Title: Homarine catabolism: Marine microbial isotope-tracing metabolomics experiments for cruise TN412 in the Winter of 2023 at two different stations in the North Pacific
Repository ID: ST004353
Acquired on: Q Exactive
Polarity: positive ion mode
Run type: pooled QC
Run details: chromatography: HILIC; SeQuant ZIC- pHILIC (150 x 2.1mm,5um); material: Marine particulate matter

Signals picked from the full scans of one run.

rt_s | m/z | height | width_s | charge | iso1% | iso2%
764 | 73.077 | 1.8e5 | 7 | - | - | -
764 | 341.039 | 1.5e5 | 10 | - | - | -
764 | 101.071 | 1.4e5 | 10 | - | - | -
764 | 117.066 | 1.1e5 | 11 | - | - | -
764 | 110.072 | 9.4e4 | 57 | - | - | -
764 | 95.025 | 7.1e4 | 55 | - | - | -
764 | 89.072 | 5.7e4 | 28 | - | - | -
764 | 60.058 | 5.6e4 | 9 | - | - | -
764 | 403.013 | 4.8e4 | 8 | - | - | -
764 | 116.082 | 3.1e4 | 12 | - | - | -
765 | 382.065 | 1.8e5 | 10 | 1 | 31 | 16
765 | 144.066 | 1.5e5 | 10 | 1 | 10 | -
765 | 178.123 | 4.4e4 | 48 | - | - | -
765 | 206.056 | 3.4e4 | 19 | - | - | -
766 | 144.982 | 1.7e5 | 344 | - | - | -
766 | 363.021 | 8.6e4 | 10 | 1 | 30 | -
766 | 217.068 | 7.3e4 | 11 | - | - | -
766 | 98.061 | 5.4e4 | 10 | - | - | -
766 | 528.036 | 4.9e4 | 9 | - | - | -
766 | 154.990 | 4.7e4 | 15 | - | - | -
766 | 116.071 | 4.4e4 | 17 | - | - | -
766 | 265.080 | 4.4e4 | 8 | - | - | -
766 | 161.129 | 3.0e4 | 32 | - | - | -
766 | 338.101 | 2.9e4 | 8 | - | - | -
768 | 278.047 | 3.1e4 | 11 | - | - | -
771 | 245.969 | 3.4e4 | 12 | - | - | -
772 | 88.040 | 7.8e4 | 10 | - | - | -
772 | 197.041 | 7.4e4 | 9 | - | - | -
772 | 126.041 | 5.4e4 | 104 | - | - | -
772 | 217.989 | 3.9e4 | 12 | - | - | -
772 | 74.024 | 3.3e4 | 9 | - | - | -
773 | 61.040 | 2.4e5 | 6 | - | - | -
773 | 94.546 | 9.2e4 | 29 | - | - | -
773 | 95.050 | 8.5e4 | 11 | - | - | -
773 | 219.023 | 6.4e4 | 11 | - | - | -
773 | 238.067 | 4.6e4 | 9 | - | - | -
773 | 178.009 | 3.9e4 | 9 | - | - | -
773 | 264.090 | 3.6e4 | 13 | - | - | -
773 | 116.035 | 3.5e4 | 10 | - | - | -
774 | 277.013 | 5.1e4 | 8 | - | - | -
775 | 158.015 | 8.5e4 | 37 | - | - | -
775 | 245.113 | 3.9e4 | 9 | - | - | -
777 | 100.113 | 8.5e4 | 76 | - | - | -
777 | 112.051 | 6.6e4 | 12 | - | - | -
780 | 60.058 | 6.9e4 | 17 | - | - | -
782 | 75.056 | 2.5e5 | 14 | - | - | -
782 | 64.017 | 7.0e4 | 40 | - | - | -
783 | 201.035 | 9.2e4 | 18 | - | - | -
784 | 95.050 | 7.8e4 | 11 | - | - | -
784 | 126.041 | 6.4e4 | 39 | - | - | -
784 | 275.135 | 5.4e4 | 10 | - | - | -
784 | 247.129 | 5.2e4 | 10 | - | - | -
785 | 182.058 | 3.4e4 | 8 | - | - | -
786 | 336.326 | 3.0e4 | 65 | - | - | -
788 | 173.021 | 8.9e4 | 15 | - | - | -
788 | 417.160 | 5.7e4 | 12 | - | - | -
788 | 244.935 | 5.1e4 | 18 | - | - | -
788 | 112.051 | 4.8e4 | 5 | - | - | -
788 | 84.064 | 4.2e4 | 21 | - | - | -
788 | 255.108 | 3.8e4 | 11 | - | - | -
789 | 439.143 | 1.3e5 | 11 | 1 | 13 | -
790 | 434.187 | 2.4e5 | 11 | 1 | 18 | -
790 | 98.985 | 1.5e5 | 15 | - | - | -
792 | 95.050 | 7.1e4 | 4 | - | - | -
792 | 95.061 | 6.9e4 | 125 | - | - | -
793 | 60.058 | 6.4e4 | 17 | - | - | -
793 | 233.113 | 6.2e4 | 17 | - | - | -
795 | 115.123 | 4.6e4 | 68 | - | - | -
795 | 102.128 | 4.1e4 | 9 | - | - | -
795 | 223.057 | 3.3e4 | 11 | - | - | -
796 | 222.023 | 4.5e4 | 9 | - | - | -
798 | 325.043 | 8.1e4 | 14 | - | - | -
798 | 277.140 | 4.9e4 | 10 | - | - | -
799 | 94.547 | 6.1e4 | 23 | - | - | -
799 | 114.956 | 4.4e4 | 12 | - | - | -
799 | 222.953 | 4.1e4 | 43 | - | - | -
799 | 77.039 | 3.7e4 | 15 | - | - | -
799 | 280.151 | 3.1e4 | 6 | - | - | -
800 | 73.077 | 2.6e5 | 4 | - | - | -
800 | 120.973 | 2.6e5 | 7 | 1 | 16 | 18
800 | 82.538 | 2.5e5 | 11 | - | - | -
800 | 101.071 | 2.4e5 | 4 | - | - | -
800 | 62.982 | 1.9e5 | 4 | - | - | -
800 | 117.066 | 1.6e5 | 4 | - | - | -
800 | 96.958 | 1.6e5 | 4 | - | - | -
800 | 83.015 | 1.5e5 | 204 | - | - | -
800 | 103.051 | 1.2e5 | 5 | - | - | -
800 | 95.050 | 1.1e5 | 16 | - | - | -
800 | 112.087 | 9.5e4 | 6 | - | - | -
800 | 140.082 | 9.4e4 | 4 | - | - | -
800 | 116.082 | 8.3e4 | 4 | - | - | -
800 | 137.984 | 8.0e4 | 43 | - | - | -
800 | 69.045 | 7.9e4 | 7 | - | - | -
800 | 87.092 | 7.3e4 | 5 | - | - | -
800 | 85.077 | 6.9e4 | 8 | - | - | -
800 | 103.087 | 6.8e4 | 6 | - | - | -
800 | 220.920 | 6.8e4 | 8 | - | - | -
800 | 129.066 | 6.7e4 | 5 | - | - | -
800 | 156.077 | 6.4e4 | 5 | - | - | -
800 | 143.030 | 6.4e4 | 14 | - | - | -
